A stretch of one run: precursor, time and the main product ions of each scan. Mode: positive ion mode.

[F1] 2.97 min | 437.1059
Peak: 108.0434, Intensity: 119; Peak: 124.0853, Intensity: 216; Peak: 156.0090, Intensity: 321; Peak: 186.0328, Intensity: 90; Peak: 204.0431, Intensity: 479; Peak: 213.1097, Intensity: 61; Peak: 279.0897, Intensity: 629; Peak: 280.0927, Intensity: 74;
Peak: 289.0909, Intensity: 56; Peak: 298.0596, Intensity: 90; Peak: 317.0354, Intensity: 102; Peak: 335.0483, Intensity: 381; Peak: 336.0566, Intensity: 61; Peak: 353.0587, Intensity: 312; Peak: 354.0625, Intensity: 71; Peak: 371.0678, Intensity: 1000;
Peak: 372.0705, Intensity: 183; Peak: 392.1479, Intensity: 72

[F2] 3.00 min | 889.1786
Peak: 279.0903, Intensity: 119; Peak: 301.0727, Intensity: 355; Peak: 302.0763, Intensity: 60; Peak: 323.0512, Intensity: 51; Peak: 391.1187, Intensity: 146; Peak: 409.1308, Intensity: 135; Peak: 424.1135, Intensity: 51; Peak: 465.0838, Intensity: 87;
Peak: 472.0794, Intensity: 119; Peak: 474.0982, Intensity: 155; Peak: 491.0968, Intensity: 110; Peak: 546.1212, Intensity: 94; Peak: 609.1008, Intensity: 70; Peak: 611.0929, Intensity: 1000; Peak: 612.0961, Intensity: 386; Peak: 613.0914, Intensity: 281;
Peak: 614.0997, Intensity: 62; Peak: 629.0992, Intensity: 101

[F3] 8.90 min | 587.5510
Peak: 558.0104, Intensity: 43; Peak: 587.5493, Intensity: 1000

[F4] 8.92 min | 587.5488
Peak: 558.0160, Intensity: 43; Peak: 587.5489, Intensity: 1000

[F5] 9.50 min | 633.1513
Peak: 223.0668, Intensity: 57; Peak: 224.0666, Intensity: 24; Peak: 225.0597, Intensity: 39; Peak: 226.0474, Intensity: 26; Peak: 285.0097, Intensity: 26; Peak: 286.0088, Intensity: 30; Peak: 287.0044, Intensity: 35; Peak: 299.0661, Intensity: 41;
Peak: 300.0646, Intensity: 38; Peak: 301.0546, Intensity: 64; Peak: 355.0700, Intensity: 84; Peak: 356.0685, Intensity: 55; Peak: 357.0671, Intensity: 145; Peak: 358.0662, Intensity: 79; Peak: 359.0248, Intensity: 40; Peak: 361.0300, Intensity: 39;
Peak: 373.0998, Intensity: 46; Peak: 633.1513, Intensity: 1000

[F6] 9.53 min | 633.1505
Peak: 169.0472, Intensity: 31; Peak: 223.0607, Intensity: 81; Peak: 225.0537, Intensity: 58; Peak: 227.0421, Intensity: 32; Peak: 285.0112, Intensity: 50; Peak: 286.0035, Intensity: 32; Peak: 287.0029, Intensity: 46; Peak: 299.0581, Intensity: 60;
Peak: 301.0585, Intensity: 49; Peak: 355.0677, Intensity: 36; Peak: 356.0749, Intensity: 94; Peak: 357.0674, Intensity: 110; Peak: 358.0673, Intensity: 41; Peak: 359.0308, Intensity: 42; Peak: 361.0213, Intensity: 39; Peak: 431.0864, Intensity: 34;
Peak: 633.1510, Intensity: 1000

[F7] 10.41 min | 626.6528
Peak: 90.9769, Intensity: 50; Peak: 190.8992, Intensity: 74; Peak: 208.9025, Intensity: 49; Peak: 284.8123, Intensity: 99; Peak: 393.9721, Intensity: 58; Peak: 476.9919, Intensity: 61; Peak: 478.9949, Intensity: 81; Peak: 540.0076, Intensity: 70;
Peak: 541.0074, Intensity: 188; Peak: 559.0256, Intensity: 74; Peak: 560.0205, Intensity: 55; Peak: 622.0367, Intensity: 99; Peak: 623.0351, Intensity: 1000; Peak: 624.0336, Intensity: 815; Peak: 625.0392, Intensity: 131

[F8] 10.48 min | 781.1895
Peak: 184.0741, Intensity: 64; Peak: 223.0640, Intensity: 48; Peak: 224.0648, Intensity: 45; Peak: 299.0649, Intensity: 68; Peak: 300.0576, Intensity: 76; Peak: 301.0604, Intensity: 44; Peak: 355.0679, Intensity: 88; Peak: 356.0695, Intensity: 79;
Peak: 357.0699, Intensity: 69; Peak: 358.0695, Intensity: 40; Peak: 359.0351, Intensity: 28; Peak: 360.0305, Intensity: 48; Peak: 361.0244, Intensity: 32; Peak: 371.1049, Intensity: 32; Peak: 372.0985, Intensity: 38; Peak: 373.0966, Intensity: 34;
Peak: 431.0889, Intensity: 43; Peak: 781.1888, Intensity: 1000

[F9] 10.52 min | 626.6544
Peak: 190.9010, Intensity: 158; Peak: 208.9105, Intensity: 39; Peak: 284.8113, Intensity: 57; Peak: 413.9773, Intensity: 46; Peak: 478.9792, Intensity: 48; Peak: 541.0076, Intensity: 155; Peak: 559.0237, Intensity: 44; Peak: 623.0330, Intensity: 1000;
Peak: 624.0332, Intensity: 644; Peak: 625.0403, Intensity: 77

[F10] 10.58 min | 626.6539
Peak: 190.8989, Intensity: 95; Peak: 284.8127, Intensity: 64; Peak: 331.9582, Intensity: 40; Peak: 393.9708, Intensity: 64; Peak: 457.9864, Intensity: 44; Peak: 476.9945, Intensity: 43; Peak: 477.9937, Intensity: 60; Peak: 478.9807, Intensity: 52;
Peak: 541.0068, Intensity: 120; Peak: 542.0142, Intensity: 85; Peak: 559.0192, Intensity: 79; Peak: 622.0350, Intensity: 42; Peak: 623.0329, Intensity: 1000; Peak: 624.0332, Intensity: 773; Peak: 625.0370, Intensity: 120

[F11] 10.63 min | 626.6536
Peak: 190.9013, Intensity: 41; Peak: 477.0007, Intensity: 66; Peak: 478.0000, Intensity: 41; Peak: 478.9942, Intensity: 85; Peak: 539.9976, Intensity: 64; Peak: 541.0118, Intensity: 134; Peak: 542.0156, Intensity: 59; Peak: 559.0126, Intensity: 46;
Peak: 622.0349, Intensity: 60; Peak: 623.0309, Intensity: 1000; Peak: 624.0345, Intensity: 630; Peak: 625.0328, Intensity: 104

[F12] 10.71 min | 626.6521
Peak: 190.8952, Intensity: 81; Peak: 456.9920, Intensity: 56; Peak: 475.9928, Intensity: 45; Peak: 478.9901, Intensity: 75; Peak: 539.9988, Intensity: 59; Peak: 541.0098, Intensity: 126; Peak: 542.0082, Intensity: 97; Peak: 559.0285, Intensity: 74;
Peak: 623.0336, Intensity: 1000; Peak: 624.0336, Intensity: 760; Peak: 625.0333, Intensity: 116

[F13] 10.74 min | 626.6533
Peak: 190.9011, Intensity: 90; Peak: 284.8131, Intensity: 45; Peak: 393.9656, Intensity: 51; Peak: 394.9738, Intensity: 58; Peak: 476.9950, Intensity: 72; Peak: 478.9994, Intensity: 43; Peak: 541.0108, Intensity: 128; Peak: 542.0049, Intensity: 82;
Peak: 559.0184, Intensity: 43; Peak: 622.0268, Intensity: 74; Peak: 623.0319, Intensity: 1000; Peak: 624.0336, Intensity: 805; Peak: 625.0406, Intensity: 99

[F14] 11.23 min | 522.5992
Peak: 177.0518, Intensity: 37; Peak: 522.5970, Intensity: 1000

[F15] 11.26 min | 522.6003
Peak: 522.5996, Intensity: 1000

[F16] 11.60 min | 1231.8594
Peak: 227.1998, Intensity: 72; Peak: 309.2790, Intensity: 302; Peak: 310.2809, Intensity: 78; Peak: 1227.8091, Intensity: 66; Peak: 1228.1503, Intensity: 64; Peak: 1228.4761, Intensity: 100; Peak: 1228.8168, Intensity: 119; Peak: 1229.1589, Intensity: 68;
Peak: 1229.4568, Intensity: 38; Peak: 1229.8170, Intensity: 69; Peak: 1231.8622, Intensity: 1000

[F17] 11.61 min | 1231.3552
Peak: 227.2005, Intensity: 59; Peak: 309.2786, Intensity: 278; Peak: 310.2859, Intensity: 59; Peak: 1174.7761, Intensity: 36; Peak: 1227.4857, Intensity: 59; Peak: 1227.8236, Intensity: 51; Peak: 1228.1412, Intensity: 80; Peak: 1228.4763, Intensity: 49;
Peak: 1228.8217, Intensity: 87; Peak: 1229.1410, Intensity: 58; Peak: 1229.3185, Intensity: 27; Peak: 1229.3923, Intensity: 26; Peak: 1231.3579, Intensity: 1000

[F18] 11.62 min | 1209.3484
Peak: 227.1985, Intensity: 73; Peak: 309.2791, Intensity: 256; Peak: 310.2803, Intensity: 50; Peak: 1154.4347, Intensity: 31; Peak: 1160.4342, Intensity: 29; Peak: 1205.4581, Intensity: 28; Peak: 1205.8280, Intensity: 27; Peak: 1206.3407, Intensity: 27;
Peak: 1206.8586, Intensity: 27; Peak: 1207.3678, Intensity: 40; Peak: 1209.3480, Intensity: 1000

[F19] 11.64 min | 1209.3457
Peak: 227.1998, Intensity: 53; Peak: 283.2600, Intensity: 22; Peak: 309.2782, Intensity: 206; Peak: 310.2821, Intensity: 62; Peak: 1153.7604, Intensity: 32; Peak: 1154.0979, Intensity: 28; Peak: 1154.4305, Intensity: 27; Peak: 1156.1193, Intensity: 23;
Peak: 1205.8142, Intensity: 40; Peak: 1206.8292, Intensity: 27; Peak: 1207.3447, Intensity: 29; Peak: 1209.3477, Intensity: 1000

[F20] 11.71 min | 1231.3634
Peak: 227.1987, Intensity: 51; Peak: 309.2793, Intensity: 213; Peak: 310.2807, Intensity: 48; Peak: 1227.1477, Intensity: 26; Peak: 1227.4537, Intensity: 48; Peak: 1227.8086, Intensity: 85; Peak: 1228.1350, Intensity: 35; Peak: 1228.4821, Intensity: 76;
Peak: 1228.8203, Intensity: 79; Peak: 1229.1599, Intensity: 69; Peak: 1229.3755, Intensity: 25; Peak: 1229.4574, Intensity: 39; Peak: 1229.8564, Intensity: 25; Peak: 1231.3588, Intensity: 1000

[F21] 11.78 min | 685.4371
Peak: 685.3384, Intensity: 11; Peak: 685.4379, Intensity: 1000

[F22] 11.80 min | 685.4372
Peak: 685.3250, Intensity: 9; Peak: 685.4368, Intensity: 1000

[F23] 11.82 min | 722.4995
Peak: 439.2036, Intensity: 34; Peak: 495.2661, Intensity: 105; Peak: 496.2708, Intensity: 31; Peak: 551.3286, Intensity: 130; Peak: 552.3303, Intensity: 56; Peak: 607.3975, Intensity: 129; Peak: 608.3979, Intensity: 76; Peak: 663.4541, Intensity: 95;
Peak: 664.4618, Intensity: 54; Peak: 685.4361, Intensity: 1000; Peak: 686.4411, Intensity: 244

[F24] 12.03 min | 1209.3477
Peak: 227.2029, Intensity: 48; Peak: 309.2777, Intensity: 178; Peak: 310.2834, Intensity: 36; Peak: 1154.0940, Intensity: 14; Peak: 1205.4758, Intensity: 13; Peak: 1205.8221, Intensity: 14; Peak: 1206.1143, Intensity: 13; Peak: 1206.3695, Intensity: 13;
Peak: 1206.8280, Intensity: 18; Peak: 1207.3840, Intensity: 28; Peak: 1209.3470, Intensity: 1000

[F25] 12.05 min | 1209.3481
Peak: 227.2012, Intensity: 48; Peak: 265.2534, Intensity: 15; Peak: 309.2777, Intensity: 166; Peak: 310.2816, Intensity: 38; Peak: 1205.3356, Intensity: 15; Peak: 1205.4528, Intensity: 15; Peak: 1205.8267, Intensity: 16; Peak: 1206.3427, Intensity: 15;
Peak: 1206.8593, Intensity: 25; Peak: 1209.3477, Intensity: 1000

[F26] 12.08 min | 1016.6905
Peak: 307.2614, Intensity: 69; Peak: 309.2790, Intensity: 163; Peak: 310.2868, Intensity: 101; Peak: 1016.6885, Intensity: 1000

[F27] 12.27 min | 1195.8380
Peak: 227.2003, Intensity: 75; Peak: 283.2579, Intensity: 78; Peak: 309.2771, Intensity: 273; Peak: 1191.7974, Intensity: 53; Peak: 1192.1359, Intensity: 52; Peak: 1192.3401, Intensity: 62; Peak: 1192.4568, Intensity: 56; Peak: 1192.8141, Intensity: 55;
Peak: 1193.4680, Intensity: 71; Peak: 1193.8203, Intensity: 58; Peak: 1195.8409, Intensity: 1000

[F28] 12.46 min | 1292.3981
Peak: 307.2616, Intensity: 111; Peak: 309.2784, Intensity: 136; Peak: 310.2796, Intensity: 30; Peak: 1208.8531, Intensity: 45; Peak: 1209.3496, Intensity: 63; Peak: 1209.8560, Intensity: 62; Peak: 1210.3202, Intensity: 30; Peak: 1210.3607, Intensity: 33;
Peak: 1288.3994, Intensity: 44; Peak: 1288.9115, Intensity: 72; Peak: 1289.4010, Intensity: 145; Peak: 1289.9050, Intensity: 104; Peak: 1290.4202, Intensity: 81; Peak: 1292.3986, Intensity: 1000

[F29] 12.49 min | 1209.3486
Peak: 227.1990, Intensity: 34; Peak: 265.2490, Intensity: 7; Peak: 309.2787, Intensity: 146; Peak: 310.2803, Intensity: 32; Peak: 311.2876, Intensity: 8; Peak: 1154.7767, Intensity: 10; Peak: 1205.3536, Intensity: 7; Peak: 1205.4512, Intensity: 6;
Peak: 1205.8304, Intensity: 11; Peak: 1206.1360, Intensity: 14; Peak: 1206.3723, Intensity: 9; Peak: 1206.8596, Intensity: 22; Peak: 1207.3633, Intensity: 16; Peak: 1207.4817, Intensity: 7; Peak: 1207.8365, Intensity: 10; Peak: 1209.3470, Intensity: 1000

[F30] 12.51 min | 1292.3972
Peak: 307.2622, Intensity: 73; Peak: 309.2784, Intensity: 145; Peak: 310.2792, Intensity: 33; Peak: 1208.8601, Intensity: 69; Peak: 1209.3513, Intensity: 88; Peak: 1209.8447, Intensity: 58; Peak: 1210.3500, Intensity: 37; Peak: 1210.8510, Intensity: 26;
Peak: 1235.1648, Intensity: 20; Peak: 1288.4039, Intensity: 36; Peak: 1288.9027, Intensity: 93; Peak: 1289.4071, Intensity: 81; Peak: 1289.9073, Intensity: 87; Peak: 1290.3927, Intensity: 46; Peak: 1290.4968, Intensity: 19; Peak: 1292.3988, Intensity: 1000

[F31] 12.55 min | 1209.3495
Peak: 227.2009, Intensity: 50; Peak: 265.2541, Intensity: 12; Peak: 283.2662, Intensity: 8; Peak: 309.2783, Intensity: 114; Peak: 310.2798, Intensity: 31; Peak: 1154.0919, Intensity: 13; Peak: 1154.4489, Intensity: 7; Peak: 1205.8011, Intensity: 11;
Peak: 1206.1294, Intensity: 9; Peak: 1206.3628, Intensity: 10; Peak: 1206.4777, Intensity: 11; Peak: 1206.8762, Intensity: 21; Peak: 1207.1265, Intensity: 7; Peak: 1207.3553, Intensity: 24; Peak: 1209.3472, Intensity: 1000

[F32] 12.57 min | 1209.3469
Peak: 227.2003, Intensity: 39; Peak: 228.2056, Intensity: 8; Peak: 265.2499, Intensity: 9; Peak: 309.2780, Intensity: 158; Peak: 310.2825, Intensity: 21; Peak: 1154.4185, Intensity: 7; Peak: 1205.3384, Intensity: 7; Peak: 1205.4891, Intensity: 7;
Peak: 1205.8145, Intensity: 9; Peak: 1206.3837, Intensity: 16; Peak: 1206.4768, Intensity: 12; Peak: 1206.8716, Intensity: 21; Peak: 1207.3723, Intensity: 19; Peak: 1207.8282, Intensity: 13; Peak: 1209.3491, Intensity: 1000

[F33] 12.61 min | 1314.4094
Peak: 307.2628, Intensity: 58; Peak: 309.2794, Intensity: 114; Peak: 1016.6812, Intensity: 41; Peak: 1231.8649, Intensity: 31; Peak: 1310.9261, Intensity: 66; Peak: 1311.4181, Intensity: 106; Peak: 1311.9210, Intensity: 92; Peak: 1312.4269, Intensity: 57;
Peak: 1314.4128, Intensity: 1000

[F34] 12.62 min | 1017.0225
Peak: 309.2791, Intensity: 179; Peak: 310.2865, Intensity: 43; Peak: 1014.6914, Intensity: 45; Peak: 1017.0204, Intensity: 1000

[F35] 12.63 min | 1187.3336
Peak: 309.2810, Intensity: 187; Peak: 310.2787, Intensity: 32; Peak: 898.9481, Intensity: 43; Peak: 1183.1189, Intensity: 76; Peak: 1183.4591, Intensity: 109; Peak: 1183.7861, Intensity: 302; Peak: 1184.1279, Intensity: 133; Peak: 1184.3351, Intensity: 82;
Peak: 1184.4521, Intensity: 131; Peak: 1184.7920, Intensity: 126; Peak: 1185.1340, Intensity: 118; Peak: 1185.3434, Intensity: 38; Peak: 1185.4467, Intensity: 80; Peak: 1185.8176, Intensity: 67; Peak: 1187.3381, Intensity: 1000

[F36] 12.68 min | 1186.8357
Peak: 227.2014, Intensity: 38; Peak: 309.2793, Intensity: 158; Peak: 1182.8263, Intensity: 75; Peak: 1183.1246, Intensity: 100; Peak: 1183.3202, Intensity: 86; Peak: 1183.4468, Intensity: 198; Peak: 1183.7916, Intensity: 222; Peak: 1184.1189, Intensity: 197;
Peak: 1184.3409, Intensity: 54; Peak: 1184.4573, Intensity: 162; Peak: 1184.7985, Intensity: 132; Peak: 1185.1228, Intensity: 148; Peak: 1185.3192, Intensity: 53; Peak: 1186.8342, Intensity: 1000

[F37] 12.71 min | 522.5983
Peak: 455.9607, Intensity: 53; Peak: 522.5976, Intensity: 1000

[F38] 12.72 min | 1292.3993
Peak: 307.2612, Intensity: 67; Peak: 308.2655, Intensity: 29; Peak: 309.2745, Intensity: 106; Peak: 310.2833, Intensity: 25; Peak: 1208.8506, Intensity: 26; Peak: 1209.3395, Intensity: 66; Peak: 1209.8489, Intensity: 42; Peak: 1210.3413, Intensity: 36;
Peak: 1288.8990, Intensity: 72; Peak: 1289.3984, Intensity: 94; Peak: 1289.9084, Intensity: 58; Peak: 1290.4067, Intensity: 46; Peak: 1290.8877, Intensity: 43; Peak: 1292.3959, Intensity: 1000

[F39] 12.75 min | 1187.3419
Peak: 227.1977, Intensity: 47; Peak: 309.2801, Intensity: 160; Peak: 310.2755, Intensity: 28; Peak: 1183.4534, Intensity: 144; Peak: 1183.7885, Intensity: 175; Peak: 1184.1173, Intensity: 138; Peak: 1184.3606, Intensity: 69; Peak: 1184.4517, Intensity: 112;
Peak: 1184.7902, Intensity: 82; Peak: 1185.1238, Intensity: 60; Peak: 1185.3252, Intensity: 44; Peak: 1185.4698, Intensity: 34; Peak: 1185.7959, Intensity: 28; Peak: 1187.3352, Intensity: 1000

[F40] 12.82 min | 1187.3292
Peak: 309.2801, Intensity: 188; Peak: 310.2842, Intensity: 61; Peak: 1169.1024, Intensity: 35; Peak: 1183.1083, Intensity: 64; Peak: 1183.3425, Intensity: 39; Peak: 1183.4539, Intensity: 130; Peak: 1183.7909, Intensity: 218; Peak: 1184.1125, Intensity: 162;
Peak: 1184.3400, Intensity: 61; Peak: 1184.4546, Intensity: 112; Peak: 1184.7998, Intensity: 138; Peak: 1185.1270, Intensity: 109; Peak: 1185.3185, Intensity: 42; Peak: 1185.4541, Intensity: 50; Peak: 1187.3341, Intensity: 1000

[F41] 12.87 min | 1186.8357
Peak: 227.1993, Intensity: 70; Peak: 309.2804, Intensity: 200; Peak: 310.2777, Intensity: 42; Peak: 311.2900, Intensity: 39; Peak: 1183.1089, Intensity: 90; Peak: 1183.3250, Intensity: 75; Peak: 1183.4486, Intensity: 241; Peak: 1183.7850, Intensity: 362;
Peak: 1184.1165, Intensity: 243; Peak: 1184.3334, Intensity: 72; Peak: 1184.4572, Intensity: 125; Peak: 1184.7905, Intensity: 218; Peak: 1185.1294, Intensity: 82; Peak: 1186.8342, Intensity: 1000

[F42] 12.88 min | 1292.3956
Peak: 307.2641, Intensity: 99; Peak: 309.2775, Intensity: 121; Peak: 310.2791, Intensity: 22; Peak: 1001.6723, Intensity: 31; Peak: 1208.8348, Intensity: 52; Peak: 1209.3389, Intensity: 26; Peak: 1209.8597, Intensity: 53; Peak: 1288.4012, Intensity: 25;
Peak: 1288.9075, Intensity: 65; Peak: 1289.4052, Intensity: 86; Peak: 1289.9003, Intensity: 76; Peak: 1290.4216, Intensity: 55; Peak: 1290.8801, Intensity: 46; Peak: 1292.3970, Intensity: 1000

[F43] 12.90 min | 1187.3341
Peak: 227.1956, Intensity: 28; Peak: 309.2775, Intensity: 151; Peak: 1183.1143, Intensity: 26; Peak: 1183.3163, Intensity: 38; Peak: 1183.4554, Intensity: 123; Peak: 1183.7858, Intensity: 95; Peak: 1184.1207, Intensity: 151; Peak: 1184.3363, Intensity: 36;
Peak: 1184.4606, Intensity: 90; Peak: 1184.7961, Intensity: 105; Peak: 1185.1222, Intensity: 73; Peak: 1185.3201, Intensity: 44; Peak: 1185.4340, Intensity: 33; Peak: 1185.8108, Intensity: 52; Peak: 1187.3359, Intensity: 1000

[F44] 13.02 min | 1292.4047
Peak: 307.2625, Intensity: 89; Peak: 309.2782, Intensity: 167; Peak: 310.2846, Intensity: 28; Peak: 1208.8522, Intensity: 100; Peak: 1209.3491, Intensity: 125; Peak: 1209.8562, Intensity: 99; Peak: 1210.3558, Intensity: 55; Peak: 1242.4821, Intensity: 31;
Peak: 1288.8899, Intensity: 56; Peak: 1289.4050, Intensity: 105; Peak: 1289.4938, Intensity: 29; Peak: 1289.9073, Intensity: 88; Peak: 1290.3906, Intensity: 58; Peak: 1292.4020, Intensity: 1000

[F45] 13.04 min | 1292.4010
Peak: 307.2644, Intensity: 134; Peak: 309.2784, Intensity: 170; Peak: 310.2773, Intensity: 38; Peak: 1208.8345, Intensity: 118; Peak: 1209.3407, Intensity: 102; Peak: 1209.8561, Intensity: 122; Peak: 1210.3655, Intensity: 61; Peak: 1210.8457, Intensity: 31;
Peak: 1288.8960, Intensity: 75; Peak: 1289.4094, Intensity: 141; Peak: 1289.9189, Intensity: 81; Peak: 1290.3906, Intensity: 50; Peak: 1290.8936, Intensity: 53; Peak: 1292.3993, Intensity: 1000

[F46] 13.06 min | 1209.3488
Peak: 227.1999, Intensity: 41; Peak: 309.2777, Intensity: 153; Peak: 310.2847, Intensity: 47; Peak: 613.4323, Intensity: 17; Peak: 1154.0966, Intensity: 25; Peak: 1206.1232, Intensity: 19; Peak: 1207.3571, Intensity: 31; Peak: 1209.3467, Intensity: 1000

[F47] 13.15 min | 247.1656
Peak: 107.0585, Intensity: 107; Peak: 124.0856, Intensity: 1000; Peak: 125.0894, Intensity: 67; Peak: 148.0845, Intensity: 338; Peak: 149.0908, Intensity: 41; Peak: 165.1129, Intensity: 77; Peak: 189.1100, Intensity: 44

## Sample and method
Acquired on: maXis
Sample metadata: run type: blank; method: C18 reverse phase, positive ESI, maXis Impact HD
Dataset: GFOP - Food - Italy - Italy plate2
Tags: food, Italy
